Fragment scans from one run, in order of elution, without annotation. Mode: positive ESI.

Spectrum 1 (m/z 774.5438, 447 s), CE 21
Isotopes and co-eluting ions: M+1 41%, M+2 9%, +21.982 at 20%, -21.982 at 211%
86.0965 -> 3; 91.0542 -> 2; 93.0699 -> 3; 95.0856 -> 4; 105.0698 -> 3; 107.0854 -> 3; 109.1012 -> 2; 119.0853 -> 3; 121.1011 -> 3; 131.0853 -> 2;
133.1010 -> 2; 184.0732 -> 100; 185.0769 -> 21; 186.0776 -> 10; 292.2999 -> 2; 385.2736 -> 86; 386.2775 -> 3; 390.2768 -> 30; 508.2805 -> 2; 520.3378 -> 2;
633.5233 -> 7; 774.5377 -> 72

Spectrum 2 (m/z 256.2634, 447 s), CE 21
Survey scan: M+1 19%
194.0094 -> 4; 256.2634 -> 100

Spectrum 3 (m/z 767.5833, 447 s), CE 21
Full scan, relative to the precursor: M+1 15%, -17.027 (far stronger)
102.1276 -> 64; 103.1310 -> 23; 104.1070 -> 3; 104.1345 -> 2; 184.0732 -> 82; 185.0769 -> 10; 626.5212 -> 7; 627.5345 -> 15; 767.5805 -> 100

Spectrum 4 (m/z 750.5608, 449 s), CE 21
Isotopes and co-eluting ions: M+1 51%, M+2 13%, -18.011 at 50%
81.0699 -> 3; 88.1120 -> 100; 89.1154 -> 11; 93.0700 -> 2; 95.0855 -> 2; 203.0815 -> 5; 203.1798 -> 3; 361.2737 -> 20; 362.2770 -> 22; 364.2613 -> 3;
365.2638 -> 2; 387.2901 -> 6; 388.2930 -> 9; 390.2768 -> 9; 391.2803 -> 9; 610.5265 -> 6

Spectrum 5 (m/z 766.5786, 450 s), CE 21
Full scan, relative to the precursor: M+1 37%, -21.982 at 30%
81.0699 -> 2; 146.9817 -> 3; 184.0732 -> 93; 185.0768 -> 12; 339.2892 -> 5; 340.2928 -> 4; 627.5348 -> 8; 628.5374 -> 100; 629.5443 -> 3

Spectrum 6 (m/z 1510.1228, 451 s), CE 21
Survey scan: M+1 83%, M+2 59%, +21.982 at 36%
164.0082 -> 4; 184.0732 -> 100; 185.0769 -> 6; 603.5348 -> 2; 625.5159 -> 3; 626.5198 -> 2; 723.4948 -> 3; 724.4963 -> 2; 760.5844 -> 55; 761.5878 -> 49;
762.5838 -> 2; 766.5327 -> 7; 767.5369 -> 8

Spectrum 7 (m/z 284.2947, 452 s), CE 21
284.0558 -> 1; 284.2946 -> 100

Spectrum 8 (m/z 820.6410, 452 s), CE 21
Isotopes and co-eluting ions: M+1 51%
184.0732 -> 100; 185.0767 -> 2; 820.6479 -> 70

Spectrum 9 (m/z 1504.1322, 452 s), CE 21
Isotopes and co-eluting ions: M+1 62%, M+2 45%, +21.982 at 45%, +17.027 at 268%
184.0732 -> 100; 744.5920 -> 2; 760.5845 -> 94; 761.5885 -> 7; 1504.1394 -> 32

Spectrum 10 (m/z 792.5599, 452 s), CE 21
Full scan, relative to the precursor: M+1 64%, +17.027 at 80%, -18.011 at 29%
86.0965 -> 2; 91.0542 -> 2; 95.0855 -> 3; 184.0732 -> 91; 341.3047 -> 3; 606.5527 -> 2; 607.5567 -> 9; 651.5339 -> 100; 652.5366 -> 4; 792.5632 -> 81

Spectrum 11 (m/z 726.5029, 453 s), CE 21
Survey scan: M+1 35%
102.1277 -> 100; 337.2737 -> 20; 339.2899 -> 4; 362.2769 -> 2; 363.2894 -> 14; 364.2614 -> 5; 390.2770 -> 8; 585.5229 -> 5

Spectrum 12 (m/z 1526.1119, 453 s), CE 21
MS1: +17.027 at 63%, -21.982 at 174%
184.0733 -> 30; 577.5188 -> 8; 599.5007 -> 26; 600.5044 -> 2; 723.4930 -> 32; 724.4969 -> 4; 760.5857 -> 8; 766.5743 -> 3; 782.5671 -> 98; 783.5701 -> 9;
1526.1182 -> 100

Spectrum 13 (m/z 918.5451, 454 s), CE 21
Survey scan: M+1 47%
146.9818 -> 19; 577.5189 -> 10; 599.5009 -> 34; 600.5017 -> 2; 723.4935 -> 37; 724.4968 -> 2; 782.5671 -> 93; 783.5693 -> 5; 918.5428 -> 100

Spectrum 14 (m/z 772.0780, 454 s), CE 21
184.0732 -> 100; 603.5331 -> 4; 630.5446 -> 4; 729.4828 -> 4

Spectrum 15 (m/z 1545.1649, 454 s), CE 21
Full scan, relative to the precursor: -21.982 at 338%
184.0731 -> 100; 185.0768 -> 6; 760.5847 -> 12; 761.5878 -> 10; 782.5662 -> 4; 786.5999 -> 12; 787.6035 -> 11

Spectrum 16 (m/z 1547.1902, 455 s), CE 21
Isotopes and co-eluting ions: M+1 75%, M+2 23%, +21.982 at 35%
184.0731 -> 88; 185.0769 -> 5; 198.0888 -> 2; 760.5846 -> 10; 761.5881 -> 9; 782.5665 -> 3; 786.6002 -> 9; 787.6035 -> 8; 1547.1805 -> 100

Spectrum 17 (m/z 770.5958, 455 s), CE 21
95.0855 -> 3; 184.0733 -> 43; 185.0769 -> 6; 186.0775 -> 2; 203.1800 -> 2; 204.1828 -> 2; 341.3052 -> 11; 342.3085 -> 12; 343.3112 -> 6; 627.5342 -> 7;
628.5375 -> 17; 629.5410 -> 100; 630.5436 -> 2

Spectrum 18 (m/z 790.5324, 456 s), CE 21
95.0856 -> 2; 120.9661 -> 5; 164.0083 -> 17; 184.0733 -> 20; 185.0769 -> 5; 186.0777 -> 5; 265.2527 -> 1; 339.2891 -> 1; 341.3051 -> 3; 352.2846 -> 2;
605.5499 -> 56; 606.5543 -> 2; 627.5346 -> 6; 649.5159 -> 45; 650.5179 -> 2; 667.5272 -> 2; 731.5003 -> 3; 747.4932 -> 18; 790.5345 -> 100

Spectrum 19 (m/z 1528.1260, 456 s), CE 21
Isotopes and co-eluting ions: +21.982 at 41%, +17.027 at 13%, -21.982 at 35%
184.0732 -> 100; 760.5844 -> 84; 761.5875 -> 8; 768.5914 -> 2; 782.5663 -> 4; 783.5701 -> 4; 784.5777 -> 3; 1528.1377 -> 40

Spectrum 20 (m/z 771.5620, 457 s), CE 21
86.0962 -> 3; 184.0732 -> 100; 185.0767 -> 7; 186.0777 -> 3; 341.3048 -> 5; 342.3079 -> 8; 343.3113 -> 6; 344.3128 -> 2; 603.5298 -> 3; 628.5371 -> 12;
629.5416 -> 14; 630.5454 -> 65; 729.4738 -> 3; 771.5587 -> 73

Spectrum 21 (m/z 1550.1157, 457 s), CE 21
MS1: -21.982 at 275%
184.0732 -> 74; 185.0766 -> 7; 504.3415 -> 4; 577.5181 -> 9; 578.5214 -> 6; 599.5004 -> 32; 600.5035 -> 23; 625.5200 -> 7; 723.4930 -> 35; 724.4956 -> 24;
749.5042 -> 6; 760.5865 -> 17; 761.5878 -> 12; 762.5925 -> 3; 782.5667 -> 100; 783.5701 -> 85; 784.5784 -> 7; 786.5988 -> 6; 787.5963 -> 4; 808.5836 -> 12;
812.5150 -> 5; 813.5156 -> 5

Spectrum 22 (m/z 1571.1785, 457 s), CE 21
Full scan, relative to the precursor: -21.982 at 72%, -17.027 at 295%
184.0733 -> 100; 185.0769 -> 2; 198.0890 -> 3; 599.5008 -> 4; 723.4944 -> 3; 782.5675 -> 10; 786.6002 -> 35; 787.6036 -> 4; 808.5822 -> 3

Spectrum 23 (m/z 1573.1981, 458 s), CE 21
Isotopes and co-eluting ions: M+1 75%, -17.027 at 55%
184.0733 -> 96; 185.0769 -> 5; 599.5000 -> 2; 723.4932 -> 3; 782.5675 -> 6; 783.5707 -> 5; 786.6005 -> 20; 787.6038 -> 18; 808.5818 -> 3; 1573.2001 -> 100

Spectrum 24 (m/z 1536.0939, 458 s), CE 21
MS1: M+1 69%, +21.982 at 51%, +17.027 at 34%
164.0078 -> 3; 184.0732 -> 60; 185.0763 -> 3; 341.3047 -> 15; 504.3430 -> 3; 599.4974 -> 2; 604.5358 -> 3; 627.5342 -> 96; 628.5364 -> 9; 651.5254 -> 3;
723.4909 -> 4; 760.5849 -> 11; 761.5853 -> 4; 767.5347 -> 4; 768.5497 -> 19; 782.5622 -> 6; 786.5995 -> 22; 787.6014 -> 3; 790.5323 -> 4; 791.5405 -> 6;
808.5812 -> 3; 1536.1019 -> 100

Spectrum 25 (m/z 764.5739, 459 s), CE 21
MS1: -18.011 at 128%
102.1277 -> 100; 184.0733 -> 27; 185.0770 -> 10; 186.0777 -> 11; 187.0811 -> 2; 203.0852 -> 2; 387.2890 -> 3; 579.5293 -> 2; 764.5829 -> 62

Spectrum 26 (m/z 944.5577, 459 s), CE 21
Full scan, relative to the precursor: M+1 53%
146.9817 -> 18; 203.0850 -> 3; 603.5338 -> 11; 625.5156 -> 34; 626.5187 -> 2; 749.5090 -> 37; 750.5110 -> 3; 808.5822 -> 90; 809.5858 -> 9; 944.5576 -> 100

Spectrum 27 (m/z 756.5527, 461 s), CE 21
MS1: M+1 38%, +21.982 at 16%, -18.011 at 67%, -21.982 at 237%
86.0963 -> 2; 93.0697 -> 2; 120.9658 -> 2; 146.9816 -> 6; 164.0082 -> 6; 184.0733 -> 54; 191.1789 -> 1; 327.2887 -> 5; 339.2882 -> 2; 341.3048 -> 14;
386.2417 -> 1; 459.2476 -> 5; 502.2894 -> 6; 551.4989 -> 3; 573.4848 -> 6; 615.5341 -> 65; 616.5327 -> 3; 697.4754 -> 6; 724.5262 -> 5; 756.5481 -> 100

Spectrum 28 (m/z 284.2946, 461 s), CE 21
284.0558 -> 1; 284.2947 -> 100

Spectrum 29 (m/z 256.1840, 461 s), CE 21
88.0757 -> 1; 194.0092 -> 6; 256.1841 -> 100

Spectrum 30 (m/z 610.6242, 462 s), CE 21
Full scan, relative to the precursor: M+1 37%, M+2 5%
73.0468 -> 4; 74.0964 -> 40; 91.0577 -> 2; 149.0453 -> 2; 167.0559 -> 3; 221.0841 -> 8; 239.0949 -> 9; 281.0507 -> 4; 281.2951 -> 19; 282.2791 -> 20;
285.0097 -> 9; 299.0619 -> 11; 299.3056 -> 30; 355.0699 -> 60; 356.0706 -> 13; 400.9857 -> 3; 415.0358 -> 6; 489.0565 -> 2; 519.5239 -> 2; 537.5350 -> 100;
538.5380 -> 3; 610.6242 -> 39

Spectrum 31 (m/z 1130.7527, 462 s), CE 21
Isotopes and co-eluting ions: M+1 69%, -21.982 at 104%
968.7012 -> 3; 1130.7531 -> 100

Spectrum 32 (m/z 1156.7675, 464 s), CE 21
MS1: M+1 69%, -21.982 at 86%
994.7166 -> 3; 1156.7686 -> 100

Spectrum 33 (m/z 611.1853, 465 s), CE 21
73.0468 -> 5; 74.0964 -> 71; 95.0856 -> 2; 167.0556 -> 3; 221.0846 -> 5; 239.0949 -> 4; 240.0954 -> 4; 281.2951 -> 27; 282.2795 -> 29; 282.2984 -> 4;
283.2827 -> 4; 285.0098 -> 3; 299.0613 -> 6; 299.3058 -> 41; 300.0623 -> 4; 300.3090 -> 6; 355.0704 -> 29; 356.0706 -> 37; 357.0670 -> 3; 537.5350 -> 100;
538.5381 -> 38; 611.1846 -> 81

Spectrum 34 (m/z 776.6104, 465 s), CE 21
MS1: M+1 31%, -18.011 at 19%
184.0733 -> 100; 185.0769 -> 14; 186.0776 -> 5; 385.2736 -> 10; 387.2895 -> 21; 390.2769 -> 7; 392.2918 -> 3; 496.3381 -> 2; 522.3553 -> 18; 635.5368 -> 3;
733.5045 -> 2; 744.5893 -> 6; 776.6082 -> 53

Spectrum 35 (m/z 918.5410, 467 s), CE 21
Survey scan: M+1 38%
146.9818 -> 18; 577.5190 -> 10; 599.5004 -> 32; 600.5049 -> 2; 723.4922 -> 38; 724.4981 -> 3; 782.5663 -> 94; 783.5741 -> 7; 833.5881 -> 3; 918.5432 -> 100

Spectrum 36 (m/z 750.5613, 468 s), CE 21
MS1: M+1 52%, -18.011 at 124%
88.1120 -> 100; 120.9660 -> 5; 145.9977 -> 2; 146.9818 -> 3; 164.0083 -> 16; 184.0734 -> 11; 305.2839 -> 2; 441.2365 -> 3; 496.3389 -> 4; 587.5402 -> 5;
609.5218 -> 6; 626.5187 -> 4; 707.4982 -> 29

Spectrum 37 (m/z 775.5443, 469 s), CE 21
164.0085 -> 2; 184.0732 -> 100; 185.0768 -> 12; 732.5018 -> 5

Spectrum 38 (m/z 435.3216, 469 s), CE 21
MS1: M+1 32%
59.0795 -> 18; 65.0934 -> 20; 69.9819 -> 18; 98.9842 -> 32; 198.1491 -> 18; 263.2129 -> 17; 329.1670 -> 16; 435.3254 -> 100

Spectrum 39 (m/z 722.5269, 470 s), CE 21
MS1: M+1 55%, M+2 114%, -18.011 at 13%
146.9822 -> 3; 184.0733 -> 100; 185.0770 -> 23; 186.0775 -> 9; 495.2643 -> 8; 551.3278 -> 19; 577.5190 -> 2; 581.5404 -> 8; 599.5036 -> 3; 607.3917 -> 26;
663.4539 -> 25; 722.5269 -> 73

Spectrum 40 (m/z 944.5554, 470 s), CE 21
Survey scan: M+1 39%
146.9817 -> 18; 603.5331 -> 9; 625.5161 -> 36; 749.5084 -> 35; 750.5146 -> 2; 808.5821 -> 82; 809.5820 -> 6; 944.5588 -> 100

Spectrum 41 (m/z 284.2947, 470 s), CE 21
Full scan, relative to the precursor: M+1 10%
203.0852 -> 1; 284.2946 -> 100

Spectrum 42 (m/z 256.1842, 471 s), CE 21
88.0757 -> 1; 194.0093 -> 6; 203.0851 -> 1; 256.1841 -> 100

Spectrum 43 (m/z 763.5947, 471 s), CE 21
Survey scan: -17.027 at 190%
102.1276 -> 31; 164.0087 -> 2; 184.0733 -> 85; 185.0770 -> 23; 186.0777 -> 18; 578.5211 -> 9; 720.5002 -> 4; 763.6008 -> 100

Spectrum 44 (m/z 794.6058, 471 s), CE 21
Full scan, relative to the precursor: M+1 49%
184.0733 -> 100; 653.5496 -> 44; 654.5518 -> 3; 794.6104 -> 69

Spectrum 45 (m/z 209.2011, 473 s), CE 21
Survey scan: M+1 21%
135.0802 -> 1; 149.0233 -> 5; 167.0335 -> 1; 209.2011 -> 100

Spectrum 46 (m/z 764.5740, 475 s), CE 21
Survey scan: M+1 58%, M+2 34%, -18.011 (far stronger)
102.1277 -> 100; 184.0733 -> 24; 185.0770 -> 6; 186.0780 -> 3; 764.5731 -> 41

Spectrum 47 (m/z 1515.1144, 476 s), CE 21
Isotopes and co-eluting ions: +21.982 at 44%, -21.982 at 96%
164.0082 -> 22; 184.0734 -> 16; 203.0853 -> 12; 341.3042 -> 16; 605.5499 -> 100; 606.5528 -> 17; 607.5538 -> 3; 627.5306 -> 7; 628.5341 -> 12; 629.5496 -> 85;
630.5518 -> 7; 710.5161 -> 3; 725.5063 -> 8; 726.5129 -> 10; 727.5139 -> 7; 746.5830 -> 8; 768.5488 -> 31; 769.5520 -> 50; 770.5573 -> 39; 790.5347 -> 6;
1486.9490 -> 3; 1515.1190 -> 8

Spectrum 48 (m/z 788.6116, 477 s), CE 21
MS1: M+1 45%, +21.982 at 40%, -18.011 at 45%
184.0732 -> 100; 185.0769 -> 4; 788.6144 -> 84

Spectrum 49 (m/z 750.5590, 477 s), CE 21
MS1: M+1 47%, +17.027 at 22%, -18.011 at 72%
88.1120 -> 100; 184.0734 -> 7; 609.5691 -> 3; 663.4529 -> 2; 707.4995 -> 4; 750.5555 -> 62

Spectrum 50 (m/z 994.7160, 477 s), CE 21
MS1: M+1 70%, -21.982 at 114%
994.7159 -> 100

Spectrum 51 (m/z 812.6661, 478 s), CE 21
184.0732 -> 100; 185.0769 -> 3

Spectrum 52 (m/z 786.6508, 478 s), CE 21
184.0732 -> 100; 185.0768 -> 2

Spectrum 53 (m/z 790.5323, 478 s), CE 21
86.0964 -> 2; 184.0732 -> 100; 185.0769 -> 20; 186.0776 -> 7; 262.2526 -> 2; 605.5496 -> 24; 790.5344 -> 39

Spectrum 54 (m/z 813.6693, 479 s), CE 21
86.0965 -> 2; 184.0733 -> 100; 185.0770 -> 13

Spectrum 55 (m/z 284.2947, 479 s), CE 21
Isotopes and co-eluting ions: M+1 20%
284.0563 -> 1; 284.2947 -> 100

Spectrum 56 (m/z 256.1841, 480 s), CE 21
88.0758 -> 1; 194.0092 -> 6; 256.1841 -> 100

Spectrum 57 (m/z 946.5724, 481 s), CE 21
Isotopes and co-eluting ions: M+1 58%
146.9817 -> 19; 605.5497 -> 10; 627.5314 -> 32; 751.5242 -> 37; 752.5291 -> 2; 810.5980 -> 86; 811.6021 -> 6; 946.5735 -> 100

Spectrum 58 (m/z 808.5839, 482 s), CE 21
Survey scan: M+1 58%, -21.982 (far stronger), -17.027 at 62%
86.0964 -> 5; 146.9818 -> 14; 164.0081 -> 2; 184.0733 -> 37; 202.0896 -> 1; 262.2518 -> 1; 483.2454 -> 1; 511.2761 -> 2; 554.3205 -> 3; 603.5349 -> 6;
624.5662 -> 1; 625.5114 -> 21; 625.5708 -> 6; 626.5172 -> 1; 667.5551 -> 2; 733.5114 -> 1; 749.4988 -> 14; 749.5635 -> 3; 750.5044 -> 1; 776.5463 -> 1;
790.6491 -> 2; 808.5770 -> 100

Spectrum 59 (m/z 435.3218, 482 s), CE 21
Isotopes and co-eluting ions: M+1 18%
58.9465 -> 21; 191.9056 -> 19; 202.0898 -> 47; 435.3260 -> 100

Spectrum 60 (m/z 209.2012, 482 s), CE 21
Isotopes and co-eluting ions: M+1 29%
149.0233 -> 5; 167.0341 -> 1; 209.2011 -> 100

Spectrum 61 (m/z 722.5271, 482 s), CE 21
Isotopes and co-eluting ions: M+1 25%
88.1126 -> 1; 177.8647 -> 2; 184.0733 -> 37; 185.0769 -> 8; 186.0783 -> 3; 259.0683 -> 1; 272.0731 -> 1; 495.2647 -> 12; 501.0522 -> 1; 551.3275 -> 20;
599.4993 -> 2; 607.3908 -> 28; 663.4529 -> 32; 722.5259 -> 100

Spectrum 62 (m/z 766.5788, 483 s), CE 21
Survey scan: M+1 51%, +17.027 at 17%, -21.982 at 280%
102.1277 -> 52; 103.1310 -> 12; 104.1069 -> 2; 104.1343 -> 2; 146.9819 -> 5; 175.1664 -> 1; 184.0732 -> 16; 212.8659 -> 1; 361.2727 -> 6; 377.3051 -> 3;
378.2767 -> 3; 389.3048 -> 10; 403.3209 -> 2; 406.3091 -> 3; 561.5234 -> 1; 583.5062 -> 2; 625.5056 -> 2; 625.5615 -> 2; 665.4612 -> 1; 707.4979 -> 13;
751.8758 -> 1; 766.5758 -> 100

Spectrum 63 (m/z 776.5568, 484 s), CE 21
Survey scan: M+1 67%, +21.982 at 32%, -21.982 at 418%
83.0855 -> 1; 109.1008 -> 1; 120.9659 -> 5; 145.9974 -> 1; 164.0082 -> 13; 184.0733 -> 39; 185.0768 -> 2; 186.0769 -> 1; 279.2679 -> 2; 386.2405 -> 1;
493.2694 -> 4; 522.3530 -> 2; 591.5287 -> 1; 613.5560 -> 3; 635.5358 -> 9; 652.5283 -> 1; 653.5423 -> 1; 733.5134 -> 32; 734.5099 -> 1; 744.5822 -> 1;
776.5491 -> 100

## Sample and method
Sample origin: Homo sapiens; human cytomegalovirus
Acquired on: Thermo Orbitrap Exploris 240
Material: cultured primary fibroblast cells
Method: positive mode, reversed phase C18
Strain: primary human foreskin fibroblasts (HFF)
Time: 72 hours post infection
Treatment: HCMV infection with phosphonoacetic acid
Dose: 100 ug/mL
Dataset: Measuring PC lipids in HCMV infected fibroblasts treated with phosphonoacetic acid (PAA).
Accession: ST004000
